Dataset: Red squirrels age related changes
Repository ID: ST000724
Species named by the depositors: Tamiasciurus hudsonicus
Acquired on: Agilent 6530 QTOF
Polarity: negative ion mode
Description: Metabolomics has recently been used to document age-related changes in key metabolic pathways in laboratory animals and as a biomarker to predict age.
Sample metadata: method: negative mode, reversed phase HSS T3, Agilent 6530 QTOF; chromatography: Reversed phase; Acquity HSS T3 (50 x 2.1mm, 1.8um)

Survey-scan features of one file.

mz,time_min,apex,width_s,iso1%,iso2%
164.921,26.29,1.6e3,6,-,-
859.535,26.33,1.5e3,17,-,-
233.028,26.34,2.3e3,4,-,-
982.991,26.35,6.2e3,5,24,-
218.957,26.35,2.9e3,20,23,-
102.934,26.36,3.6e3,4,-,-
164.924,26.36,1.8e3,9,-,-
284.878,26.36,1.5e3,9,-,-
200.859,26.38,2.2e3,9,-,-
138.894,26.38,1.5e3,7,-,-
230.872,26.39,2.0e3,11,-,-
352.917,26.43,1.8e3,6,-,-
890.621,26.46,3.0e3,8,-,-
164.919,26.46,1.6e3,7,-,-
967.635,26.47,6.1e3,8,-,-
958.608,26.47,2.0e3,9,-,-
603.476,26.48,3.5e3,6,44,48
824.631,26.48,2.7e3,7,35,-
985.591,26.48,2.2e3,5,-,-
917.608,26.48,5.3e3,8,64,29
889.617,26.49,5.5e3,8,-,-
854.672,26.49,2.4e3,6,65,-
961.616,26.49,2.2e3,8,64,24
968.637,26.50,3.7e3,8,-,-
957.607,26.50,3.0e3,9,-,-
891.618,26.50,2.6e3,9,45,-
844.645,26.50,2.0e3,6,-,-
986.600,26.50,1.5e3,9,-,-
959.604,26.51,1.8e3,8,-,-
982.990,26.53,7.1e3,2,21,-
233.028,26.53,2.9e3,2,-,-
985.608,26.55,1.5e3,3,-,-
750.535,26.56,5.3e3,6,62,29
654.560,26.57,1.0e4,6,46,39
778.574,26.58,2.7e3,7,56,-
664.589,26.59,9.9e3,5,45,10
917.629,26.59,3.4e3,9,-,-
769.621,26.61,1.6e3,5,-,-
173.929,26.63,7.7e3,8,-,-
943.621,26.63,7.3e3,9,63,26
915.633,26.63,5.9e3,10,51,-
987.631,26.63,2.5e3,10,67,-
993.650,26.63,6.5e3,10,54,20
860.683,26.63,3.5e3,7,19,-
983.622,26.67,3.0e3,12,52,59
159.948,26.67,1.7e3,30,-,-
231.931,26.68,2.1e3,19,-,-
770.563,26.70,2.3e3,7,-,-
690.603,26.71,3.9e3,7,50,16
233.028,26.71,2.9e3,3,-,-
842.672,26.71,2.1e3,8,74,43
929.611,26.71,1.6e3,11,-,-
674.587,26.71,1.4e3,6,48,43
680.575,26.72,8.1e3,7,52,45
928.624,26.72,2.1e3,10,79,-
833.648,26.72,1.9e3,7,80,34
776.550,26.73,8.6e3,7,67,24
101.025,26.73,2.6e3,18,-,-
771.562,26.73,1.6e3,7,44,26
982.991,26.75,6.8e3,4,21,-
102.933,26.76,2.9e3,4,-,-
102.953,26.76,2.1e3,4,-,-
164.924,26.76,1.6e3,4,-,-
233.028,26.77,2.4e3,4,-,-
639.521,26.78,3.1e3,7,49,17
132.869,26.78,1.4e3,31,-,-
138.893,26.79,1.5e3,10,-,-
868.644,26.82,2.4e3,7,62,-
352.918,26.83,1.4e3,31,-,-
847.648,26.89,8.9e3,8,51,42
943.623,26.89,3.5e3,9,73,-
796.576,26.90,2.5e3,7,71,-
700.599,26.90,2.2e3,6,53,45
231.931,26.90,2.0e3,20,-,-
173.958,26.91,3.3e3,18,-,-
173.927,26.92,5.5e3,28,-,-
982.991,26.92,5.5e3,2,-,-
218.956,26.92,3.0e3,27,-,-
233.029,26.92,3.0e3,6,-,-
845.674,26.93,2.2e3,8,55,-
642.561,26.94,2.0e3,9,-,-
738.534,26.94,1.5e3,11,70,-
794.560,26.94,1.5e3,7,57,-
233.027,26.95,1.7e3,9,-,-
894.660,26.99,3.1e3,8,57,21
205.840,27.00,2.2e3,67,-,-
833.673,27.03,1.6e3,7,54,-
159.946,27.03,1.4e3,4,-,-
765.560,27.04,1.4e3,8,58,-
764.550,27.04,1.6e3,7,-,-
871.690,27.06,3.6e3,7,54,-
164.922,27.07,1.8e3,16,-,-
667.308,27.07,1.6e3,22,41,-
655.507,27.09,1.1e4,7,46,47
665.536,27.10,3.2e3,8,-,-
138.895,27.12,1.7e3,46,-,-
102.954,27.13,2.6e3,10,-,-
102.933,27.14,3.2e3,10,-,-
931.624,27.15,2.6e3,8,69,27
913.664,27.16,7.5e3,9,61,21
835.648,27.16,5.8e3,8,50,-
982.653,27.16,2.3e3,10,35,13
971.622,27.16,2.2e3,9,56,47
903.634,27.17,3.0e3,9,59,50
981.651,27.19,3.2e3,9,-,-
837.646,27.19,2.6e3,9,44,-
102.940,27.20,3.9e3,22,-,-
859.690,27.20,3.1e3,8,54,-
159.947,27.21,2.0e3,14,-,-
164.925,27.21,1.9e3,9,-,-
218.957,27.24,1.8e3,44,-,-
303.899,27.24,1.5e3,35,-,-
289.919,27.25,1.6e3,98,-,-
764.549,27.27,4.4e3,7,62,-
668.576,27.28,3.6e3,7,44,45
102.934,27.29,3.1e3,6,-,-
871.689,27.30,1.5e3,10,50,-
159.946,27.33,1.5e3,8,-,-
920.674,27.41,2.6e3,8,66,29
942.636,27.44,6.2e3,7,69,25
856.689,27.44,4.7e3,7,63,22
846.662,27.44,7.4e3,8,51,46
924.676,27.44,1.7e3,7,56,33
183.856,27.45,1.4e3,40,-,-
784.576,27.46,1.6e3,7,61,34
164.923,27.49,2.0e3,23,-,-
173.959,27.49,1.7e3,4,-,-
102.943,27.49,2.9e3,4,-,-
284.878,27.50,1.9e3,40,-,-
200.858,27.51,2.9e3,41,-,-
255.233,27.51,1.5e3,45,-,-
666.605,27.57,6.2e3,7,46,15
750.564,27.57,1.5e3,8,43,-
102.942,27.67,3.3e3,3,-,-
135.897,27.71,1.6e3,41,-,-
230.871,27.77,2.6e3,37,-,-
692.620,27.79,7.9e3,7,51,14
188.902,27.83,1.9e3,31,-,-
102.933,27.85,3.1e3,9,15,-
102.954,27.87,2.6e3,9,-,-
218.956,27.92,1.7e3,47,-,-
473.283,27.94,2.8e3,32,36,-
849.663,27.95,8.2e3,9,56,49
917.650,27.95,4.2e3,10,60,54
927.679,27.96,1.1e4,9,58,-
995.665,27.96,5.0e3,10,55,-
173.958,27.96,3.3e3,7,-,-
945.637,27.96,2.8e3,9,-,-
362.946,27.96,1.8e3,11,-,-
989.647,27.96,1.5e3,11,71,25
985.637,27.97,2.6e3,10,65,-
203.973,27.98,1.8e3,14,-,-
173.928,27.99,6.1e3,32,-,-
946.640,27.99,2.3e3,9,-,-
929.683,27.99,2.1e3,10,-,-
192.928,27.99,1.6e3,18,-,-
159.947,28.03,2.0e3,30,-,-
173.928,28.04,6.0e3,23,-,-
102.943,28.07,3.3e3,22,-,-
164.923,28.10,1.9e3,23,-,-
692.620,28.14,4.1e3,8,51,-
682.592,28.14,1.1e4,8,50,43
754.566,28.19,2.9e3,8,64,29
658.591,28.19,2.3e3,7,46,39
242.943,28.24,1.8e3,73,-,-
230.871,28.29,2.1e3,34,-,-
284.878,28.30,1.8e3,34,-,-
798.592,28.33,2.4e3,8,68,31
640.579,28.34,1.8e3,8,38,43
702.615,28.35,1.5e3,8,63,44
696.610,28.37,2.0e3,8,41,36
792.581,28.39,1.8e3,8,-,-
102.954,28.40,3.0e3,4,-,-
657.523,28.40,2.1e3,9,-,-
259.872,28.44,1.5e3,32,-,-
173.929,28.45,3.9e3,6,-,-
780.582,28.45,3.9e3,7,55,-
684.607,28.46,2.2e3,9,53,51
680.621,28.48,4.8e3,9,45,18
138.893,28.61,1.6e3,4,-,-
230.875,28.63,1.7e3,3,-,-
922.691,28.67,2.3e3,11,62,-
164.918,28.67,1.6e3,4,-,-
102.941,28.70,3.4e3,5,-,-
159.947,28.75,1.5e3,79,-,-
102.944,28.80,3.0e3,3,-,-
242.943,28.91,1.5e3,26,-,-
284.878,28.93,1.5e3,26,-,-
218.956,28.99,1.5e3,4,-,-
230.872,29.04,2.1e3,47,-,-
284.878,29.04,1.8e3,22,-,-
493.336,29.09,5.4e3,39,37,-
794.516,29.12,1.8e3,32,-,-
684.607,29.19,1.9e3,13,-,-
780.582,29.22,1.8e3,13,69,-
102.943,29.29,3.1e3,12,-,-
255.233,29.35,1.5e3,71,-,-
132.869,29.38,2.0e3,135,-,-
284.877,29.40,1.9e3,34,-,-
164.923,29.42,2.0e3,25,-,-
783.587,29.57,2.4e3,9,-,-
164.921,29.58,1.7e3,7,-,-
778.588,29.59,1.9e3,10,-,-
230.872,29.60,1.5e3,17,-,-
164.924,29.78,2.3e3,23,-,-
205.842,29.81,1.9e3,5,-,-
230.872,29.82,1.8e3,8,-,-
